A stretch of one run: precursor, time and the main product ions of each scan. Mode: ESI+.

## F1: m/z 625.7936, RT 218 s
625.794	102,
624.034	136,
623.031	999,
622.030	582,
617.789	29,
617.291	59,
616.785	87,
610.392	39,
592.385	46,
559.022	35,
558.016	41,
544.766	44,
541.008	97,
540.004	111,
536.762	90,
536.262	282,
535.762	412,
478.990	25,
477.988	61,
476.999	22,
475.996	34,
458.208	23,
457.709	104,
457.208	173,
455.990	32,
415.973	24,
393.969	42,
145.047	24

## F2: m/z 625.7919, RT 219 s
624.034	166,
623.032	999,
622.029	509,
559.013	25,
558.022	30,
541.010	89,
540.006	95,
536.264	51,
535.760	86,
478.985	29,
477.991	54,
475.995	27,
457.708	25,
457.208	34,
455.985	30,
415.975	27,
413.976	26,
393.968	39,
331.953	34

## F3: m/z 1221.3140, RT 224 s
611.163	23,
466.106	42,
465.102	148,
305.054	24,
304.053	163,
303.050	999,
129.054	21

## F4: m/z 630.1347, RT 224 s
521.058	57,
503.050	175,
487.084	63,
485.043	92,
476.581	91,
476.079	111,
443.025	57,
430.332	87,
419.028	207,
396.034	91,
395.028	283,
377.018	276,
334.063	250,
332.101	59,
331.100	999,
325.031	185,
324.024	190,
304.054	198,
303.050	932,
261.028	85,
237.028	72,
219.018	176,
185.014	53,
177.007	53,
158.997	67,
143.000	53,
129.054	53,
85.031	78

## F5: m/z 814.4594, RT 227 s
814.459	48,
635.398	97,
634.396	238,
607.376	67,
606.372	357,
605.369	870,
576.379	74,
575.377	400,
574.375	999,
558.350	71,
557.347	189,
546.350	57,
545.348	151,
443.316	41,
436.278	201,
435.274	676,
425.304	51,
383.295	41,
365.284	88,
273.221	165,
256.214	147,
255.210	660,
161.132	74,
149.096	142,
147.080	122,
136.084	47,
135.080	469,
123.080	47

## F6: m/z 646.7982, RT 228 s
605.369	122,
574.373	103,
557.768	95,
557.265	183,
556.767	350,
550.235	60,
548.260	65,
547.757	75,
542.754	113,
542.253	179,
527.756	82,
527.257	251,
526.756	438,
518.244	83,
512.743	174,
512.241	312,
458.207	173,
457.708	552,
457.207	999,
443.315	144,
412.320	165,
273.220	170,
255.210	186,
161.133	97,
149.095	249,
147.080	92,
145.049	130,
135.080	288

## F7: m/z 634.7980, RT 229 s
626.796	49,
626.295	165,
625.792	217,
617.795	42,
617.291	132,
616.787	159,
611.398	36,
610.394	112,
593.391	56,
592.384	142,
545.269	66,
544.767	72,
537.266	36,
536.763	193,
536.262	622,
535.761	999,
527.254	41,
512.247	42,
458.209	42,
457.708	222,
457.205	420,
430.331	63,
273.219	61,
255.208	50,
163.060	43,
145.050	80,
127.039	49,
115.039	48

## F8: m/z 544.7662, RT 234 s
544.768	64,
537.264	61,
536.762	226,
536.263	785,
535.760	999,
527.251	75,
458.213	47,
457.707	309,
457.206	501,
449.351	46,
448.341	185,
430.337	106,
255.211	67,
163.061	69,
163.040	60,
161.134	107,
145.049	82,
121.066	47

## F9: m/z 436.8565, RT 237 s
410.304	24,
363.064	27,
345.054	30,
275.083	31,
274.079	166,
273.075	999,
237.028	21,
154.022	26,
153.018	413,
147.043	171

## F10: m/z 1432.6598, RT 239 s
1432.661	999,
1373.642	92,
1372.627	109,
1302.623	36,
1301.612	42,
1300.604	65,
1272.614	87,
1271.613	220,
1270.606	386,
1269.602	48,
1268.595	85,
1211.580	29,
1210.587	68,
1091.544	37,
1090.552	49,
1048.538	52,
472.346	32,
145.051	62

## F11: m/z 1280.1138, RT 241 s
1274.623	30,
1273.618	91,
1272.613	295,
1271.610	683,
1270.608	999,
1212.591	57,
1211.591	134,
1210.588	230,
1091.548	26,
1090.541	44,
1048.534	27,
1030.519	41,
652.407	24

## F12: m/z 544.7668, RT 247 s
544.768	87,
537.268	52,
536.766	223,
536.263	660,
535.761	999,
528.263	26,
527.766	66,
527.254	37,
526.754	28,
512.245	37,
458.209	100,
457.709	243,
457.205	541,
449.345	47,
448.344	103,
435.273	39,
431.337	40,
430.331	160,
273.223	56,
255.211	83,
163.061	27,
161.133	113,
145.049	88,
127.040	40,
121.065	30,
115.039	26,
97.030	34,
85.030	29

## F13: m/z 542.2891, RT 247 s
537.263	28,
536.765	95,
536.263	314,
535.762	999,
528.264	28,
527.758	25,
527.254	27,
526.760	40,
512.247	40,
469.739	25,
458.211	40,
457.707	155,
457.205	536,
449.350	38,
448.344	63,
435.268	33,
431.332	39,
430.331	126,
273.221	51,
255.210	88,
163.058	34,
161.132	80,
156.103	30,
145.050	79,
127.041	23,
115.038	33,
100.076	23

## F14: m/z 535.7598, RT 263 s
529.262	44,
528.768	61,
528.266	248,
527.763	571,
527.256	91,
526.756	145,
519.249	37,
513.256	46,
512.756	24,
458.210	137,
457.709	399,
457.206	999,
435.271	50,
433.351	35,
432.346	97,
414.342	120,
273.221	51,
255.212	131,
164.108	22,
163.059	24,
161.133	166,
149.097	26,
147.117	39,
145.050	81,
140.107	95,
115.039	25,
97.030	50,
85.030	31

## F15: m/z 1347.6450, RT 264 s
1033.526	22,
579.390	37,
578.379	43,
577.374	120,
418.339	50,
417.334	168,
416.325	284,
415.320	999,
413.305	23,
399.326	30,
325.114	34,
295.102	61,
273.221	51,
163.059	36

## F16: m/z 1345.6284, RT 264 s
579.387	23,
578.380	46,
577.375	131,
417.332	116,
416.324	301,
415.321	999,
401.341	29,
325.115	40,
295.103	63,
273.220	23,
163.059	29,
145.048	21

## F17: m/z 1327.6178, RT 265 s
711.428	36,
710.417	27,
709.414	56,
580.393	82,
579.389	322,
578.377	80,
577.374	181,
419.346	44,
418.338	253,
417.336	932,
416.327	291,
415.321	999,
400.324	31,
399.323	116,
397.310	90,
325.112	141,
296.110	28,
295.101	197,
273.221	40,
259.083	53,
241.071	27,
181.122	72,
163.060	155,
145.049	119,
133.049	59,
127.040	32,
115.039	28,
97.027	27

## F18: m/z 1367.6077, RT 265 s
1367.608	999,
1365.591	65,
1035.526	32,
1034.522	64,
711.439	34,
693.297	57,
692.289	57,
581.391	37,
580.393	83,
579.385	286,
578.374	145,
577.380	224,
457.158	35,
419.349	50,
418.340	102,
417.337	558,
416.324	206,
415.320	266,
401.340	33,
399.329	65,
325.113	102,
295.102	165,
273.221	39,
259.083	81,
163.058	98,
145.050	85,
115.042	33

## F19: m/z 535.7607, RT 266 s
535.761	301,
534.245	533,
533.747	999,
528.767	34,
527.756	168,
527.257	185,
526.753	336,
512.759	96,
458.207	82,
457.710	379,
457.207	782,
412.319	33,
405.187	36,
287.109	52,
273.222	61,
268.090	64,
255.211	121,
161.133	191,
145.097	45,
145.047	121,
140.106	230,
127.039	43,
124.040	190,
121.099	41,
107.087	40,
97.029	38

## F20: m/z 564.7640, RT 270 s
564.763	913,
555.769	74,
544.758	192,
544.260	794,
543.759	999,
535.759	79,
535.253	284,
534.751	362,
507.742	56,
507.244	82,
506.741	101,
489.344	90,
488.338	114,
479.137	53,
471.222	51,
458.713	57,
458.213	79,
457.707	345,
457.204	544,
273.221	89,
255.210	145,
161.131	100,
155.091	74,
154.086	371,
145.049	65,
127.040	54,
126.091	67,
85.029	46

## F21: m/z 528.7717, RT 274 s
528.770	999,
527.256	35,
520.771	30,
520.270	68,
519.765	112,
458.205	37,
457.708	93,
457.202	91,
453.747	31,
417.361	35,
416.353	53,
255.213	77,
161.132	47,
145.049	39,
133.102	28,
126.127	31

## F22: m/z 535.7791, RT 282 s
535.780	999,
527.773	33,
527.273	88,
526.773	90,
470.255	16,
469.755	17,
458.206	10,
457.709	26,
457.205	66,
455.257	15,
431.374	27,
430.368	54,
414.335	14,
255.211	18,
161.134	15,
145.047	22,
138.129	13

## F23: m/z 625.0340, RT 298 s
623.032	176,
622.029	999,
558.018	42,
540.006	109,
477.988	44,
475.993	27,
393.970	23

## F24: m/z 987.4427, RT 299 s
987.444	999,
163.059	20

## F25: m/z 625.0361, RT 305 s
623.032	176,
622.029	999,
558.016	41,
540.006	103,
477.990	38,
475.993	24

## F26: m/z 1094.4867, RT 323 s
1094.484	77,
1092.985	587,
1092.730	303,
1089.484	64,
1088.978	54,
1064.968	107,
1064.711	104,
1064.468	77,
1064.231	96,
1060.206	62,
1057.725	63,
1029.199	82,
367.233	53,
272.160	116,
254.147	71,
244.093	94,
229.153	315,
216.097	81,
215.139	118,
187.145	226,
171.113	207,
154.161	70,
143.117	410,
137.077	96,
136.075	511,
116.071	999,
86.098	387,
70.067	56

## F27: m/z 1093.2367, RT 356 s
1093.238	121,
644.011	48,
624.035	21,
623.032	147,
622.029	999

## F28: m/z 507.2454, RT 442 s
507.246	999,
480.222	39,
461.202	130,
227.004	136,
170.980	360,
124.940	74

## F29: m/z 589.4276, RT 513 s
589.429	999,
587.550	461,
489.349	58,
148.997	31

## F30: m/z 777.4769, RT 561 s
777.477	999,
653.437	38,
585.407	40,
452.359	30,
348.095	28,
347.095	118,
207.995	28,
203.050	43,
184.073	527

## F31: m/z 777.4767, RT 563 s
777.479	999,
775.021	32,
774.509	44,
653.425	32,
603.465	33,
452.356	34,
347.096	75,
331.104	37,
203.053	52,
201.035	33,
184.074	553

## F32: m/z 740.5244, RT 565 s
618.456	43,
600.506	41,
599.500	141,
339.274	44,
338.274	143,
337.274	384,
308.292	48,
307.281	275,
306.277	999,
304.260	58,
263.232	60,
200.951	55,
149.130	41,
148.996	68

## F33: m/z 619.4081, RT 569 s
619.407	101,
558.016	333,
541.011	85,
540.007	999,
495.993	29,
478.982	55,
477.989	387,
475.994	266,
457.983	68,
455.986	172,
415.970	155,
413.974	154,
411.979	31,
395.971	32,
393.969	196,
391.975	32,
373.964	33,
351.959	108,
333.947	47,
331.952	111,
329.955	45,
311.947	54,
309.955	51,
292.920	41,
290.927	44,
289.942	60,
287.948	57,
248.979	37

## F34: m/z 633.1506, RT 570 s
633.150	999,
357.073	37

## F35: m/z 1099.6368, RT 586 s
1099.639	999,
936.574	31,
935.577	66,
760.493	35

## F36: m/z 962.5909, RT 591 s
962.592	999,
799.540	17,
761.495	22,
760.494	55,
684.375	35,
683.363	70,
682.353	28,
681.347	52

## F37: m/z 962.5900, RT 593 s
962.591	999,
799.532	16,
736.535	14,
684.361	24,
683.362	67,
682.352	23,
681.348	65

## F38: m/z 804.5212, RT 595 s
758.515	21,
738.538	142,
737.537	443,
736.534	999

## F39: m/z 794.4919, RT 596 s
738.540	144,
737.540	452,
736.534	999

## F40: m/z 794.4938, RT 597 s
738.542	122,
737.538	454,
736.534	999,
184.072	31

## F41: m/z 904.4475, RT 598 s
738.538	154,
737.542	442,
736.626	24,
736.534	999,
164.008	36

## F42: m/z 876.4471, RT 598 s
760.467	33,
739.539	32,
738.541	121,
737.538	686,
736.535	999,
736.457	51,
693.677	48,
262.252	34

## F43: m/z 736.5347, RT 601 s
736.536	999,
734.437	24,
696.462	62,
695.461	168,
636.478	27,
635.459	48,
599.496	27,
598.483	143,
597.485	292,
576.511	94,
575.496	182,
439.221	49,
346.788	31,
337.273	33,
306.275	59,
164.009	322,
120.966	128

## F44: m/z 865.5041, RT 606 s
819.494	44,
800.526	38,
799.526	142,
798.521	585,
797.518	999,
560.289	20,
559.286	33,
520.300	35,
519.292	79

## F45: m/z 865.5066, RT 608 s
820.505	23,
819.501	25,
800.523	30,
799.526	147,
798.521	607,
797.518	999,
520.304	25,
519.293	76

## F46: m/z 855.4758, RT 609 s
800.526	44,
799.525	171,
798.522	410,
797.519	999,
720.538	40,
597.482	40,
576.506	43,
575.505	94,
519.297	100,
284.025	39,
283.018	441

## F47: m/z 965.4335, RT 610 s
963.596	277,
800.536	59,
799.525	132,
798.521	540,
797.519	999,
519.290	106

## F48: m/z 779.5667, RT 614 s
777.464	22,
651.464	31,
618.515	31,
617.517	85,
600.510	28,
599.503	77,
339.291	89,
338.274	68,
337.273	319,
335.257	49,
263.238	39,
261.220	47,
185.078	26,
184.073	999,
125.000	37,
109.102	23,
86.098	21

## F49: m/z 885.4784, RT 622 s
885.479	999,
607.254	55,
605.235	109

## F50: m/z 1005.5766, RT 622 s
940.609	80,
939.591	195,
938.591	594,
937.591	999,
937.505	50,
837.509	72

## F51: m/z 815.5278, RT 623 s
815.528	999,
378.274	16,
377.266	71,
369.242	10

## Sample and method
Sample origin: Solanum lycopersicum
Acquired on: maXis
Sample: setting: Grocery Store; treatment: fresh; material: tomato fruit; time: day 3; method: C18 reverse phase, positive ESI, maXis Impact; extract: ethanol-water (19:1); strain: cherry tomato; organic: yes
Study: Sytem wide MS class 2018 Food group 2 tomato
Repository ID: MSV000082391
